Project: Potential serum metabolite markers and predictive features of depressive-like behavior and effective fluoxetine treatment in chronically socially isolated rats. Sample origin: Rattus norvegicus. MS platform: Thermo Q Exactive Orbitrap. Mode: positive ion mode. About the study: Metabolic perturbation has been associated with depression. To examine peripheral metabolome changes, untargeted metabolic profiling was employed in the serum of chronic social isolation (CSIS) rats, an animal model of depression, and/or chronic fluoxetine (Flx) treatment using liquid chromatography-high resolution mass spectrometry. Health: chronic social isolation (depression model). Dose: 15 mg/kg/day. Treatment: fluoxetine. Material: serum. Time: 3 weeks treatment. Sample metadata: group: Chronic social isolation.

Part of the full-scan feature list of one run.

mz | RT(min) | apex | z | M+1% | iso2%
718.536 | 7.16 | 3.5e5 | - | - | -
258.169 | 7.16 | 3.4e5 | - | - | -
134.081 | 7.16 | 3.2e5 | - | - | -
835.531 | 7.16 | 3.0e5 | - | - | -
440.336 | 7.16 | 2.6e5 | 1 | 26 | -
248.124 | 7.16 | 2.0e5 | - | - | -
192.159 | 7.16 | 1.7e5 | - | - | -
330.227 | 7.16 | 1.7e5 | - | - | -
231.097 | 7.16 | 1.5e5 | - | - | -
730.572 | 7.16 | 1.5e5 | - | - | -
863.562 | 7.16 | 1.3e5 | 1 | 55 | -
597.486 | 7.16 | 1.3e5 | - | - | -
892.552 | 7.16 | 1.2e5 | - | - | -
577.517 | 7.16 | 1.0e5 | - | - | -
756.515 | 7.16 | 9.0e4 | - | - | -
782.532 | 7.16 | 8.9e4 | - | - | -
738.505 | 7.16 | 7.3e4 | - | - | -
780.515 | 7.16 | 6.5e4 | - | - | -
760.619 | 7.16 | 5.1e4 | - | - | -
623.502 | 7.16 | 4.5e4 | - | - | -
325.175 | 7.16 | 4.0e4 | - | - | -
279.170 | 7.21 | 9.0e5 | - | - | -
354.227 | 7.21 | 2.3e5 | - | - | -
465.204 | 7.21 | 2.3e5 | 1 | 28 | -
87.091 | 7.21 | 1.9e5 | - | - | -
601.518 | 7.21 | 1.4e5 | 1 | 47 | -
247.167 | 7.21 | 1.3e5 | - | - | -
292.157 | 7.21 | 1.2e5 | - | - | -
85.027 | 7.21 | 8.0e4 | - | - | -
266.138 | 7.27 | 1.5e6 | - | - | -
202.143 | 7.27 | 3.5e5 | - | - | -
386.289 | 7.27 | 3.5e5 | - | - | -
390.336 | 7.27 | 2.3e5 | - | - | -
384.273 | 7.27 | 2.1e5 | - | - | -
179.143 | 7.27 | 2.1e5 | - | - | -
83.040 | 7.27 | 1.3e5 | - | - | -
861.544 | 7.27 | 1.2e5 | - | - | -
772.582 | 7.27 | 9.5e4 | - | - | -
800.540 | 7.27 | 9.0e4 | - | - | -
156.138 | 7.27 | 8.4e4 | - | - | -
117.110 | 7.32 | 1.4e6 | - | - | -
84.081 | 7.32 | 1.3e6 | - | - | -
340.102 | 7.32 | 8.3e5 | 1 | 19 | -
99.080 | 7.32 | 6.7e5 | - | - | -
388.305 | 7.32 | 4.7e5 | - | - | -
318.124 | 7.32 | 3.2e5 | - | - | -
883.531 | 7.32 | 3.0e5 | 1 | 52 | -
84.044 | 7.32 | 3.0e5 | - | - | -
125.015 | 7.32 | 2.9e5 | - | - | -
581.252 | 7.32 | 2.2e5 | - | - | -
328.211 | 7.32 | 1.8e5 | - | - | -
284.330 | 7.32 | 1.7e5 | - | - | -
109.521 | 7.32 | 1.3e5 | - | - | -
751.400 | 7.32 | 1.1e5 | - | - | -
83.080 | 7.32 | 1.1e5 | - | - | -
294.100 | 7.32 | 8.4e4 | - | - | -
816.535 | 7.32 | 8.0e4 | - | - | -
192.069 | 7.32 | 8.0e4 | - | - | -
170.081 | 7.32 | 7.7e4 | - | - | -
369.352 | 7.32 | 6.9e4 | - | - | -
109.022 | 7.32 | 6.7e4 | - | - | -
164.070 | 7.32 | 6.6e4 | - | - | -
260.149 | 7.32 | 6.5e4 | - | - | -
171.138 | 7.32 | 6.1e4 | - | - | -
384.346 | 7.32 | 6.0e4 | - | - | -
178.122 | 7.32 | 5.4e4 | - | - | -
881.512 | 7.32 | 3.7e4 | - | - | -
245.185 | 7.38 | 1.4e6 | - | - | -
267.145 | 7.38 | 7.4e5 | - | - | -
186.149 | 7.38 | 3.0e5 | - | - | -
364.138 | 7.38 | 3.0e5 | - | - | -
358.258 | 7.38 | 2.4e5 | - | - | -
174.112 | 7.38 | 2.4e5 | - | - | -
195.122 | 7.38 | 1.8e5 | - | - | -
299.138 | 7.38 | 1.2e5 | - | - | -
368.424 | 7.38 | 9.8e4 | - | - | -
168.138 | 7.38 | 8.5e4 | - | - | -
133.063 | 7.38 | 5.1e4 | - | - | -
338.341 | 7.38 | 4.8e4 | - | - | -
67.029 | 7.38 | 3.8e4 | - | - | -
87.055 | 7.38 | 3.2e4 | - | - | -
84.057 | 7.43 | 1.5e6 | - | - | -
118.086 | 7.43 | 1.5e6 | - | - | -
832.509 | 7.43 | 1.0e6 | 1 | 48 | 17
120.081 | 7.43 | 6.4e5 | - | - | -
102.128 | 7.43 | 4.2e5 | - | - | -
88.076 | 7.43 | 3.9e5 | - | - | -
224.095 | 7.43 | 3.0e5 | - | - | -
360.273 | 7.43 | 2.8e5 | - | - | -
166.053 | 7.43 | 2.4e5 | - | - | -
88.112 | 7.43 | 1.7e5 | - | - | -
368.351 | 7.43 | 1.6e5 | - | - | -
83.081 | 7.43 | 1.5e5 | - | - | -
60.056 | 7.43 | 8.1e4 | - | - | -
89.506 | 7.43 | 7.7e4 | - | - | -
213.983 | 7.43 | 7.2e4 | - | - | -
288.180 | 7.43 | 6.4e4 | - | - | -
238.111 | 7.43 | 5.9e4 | - | - | -
75.100 | 7.43 | 5.1e4 | - | - | -
97.076 | 7.43 | 4.9e4 | - | - | -
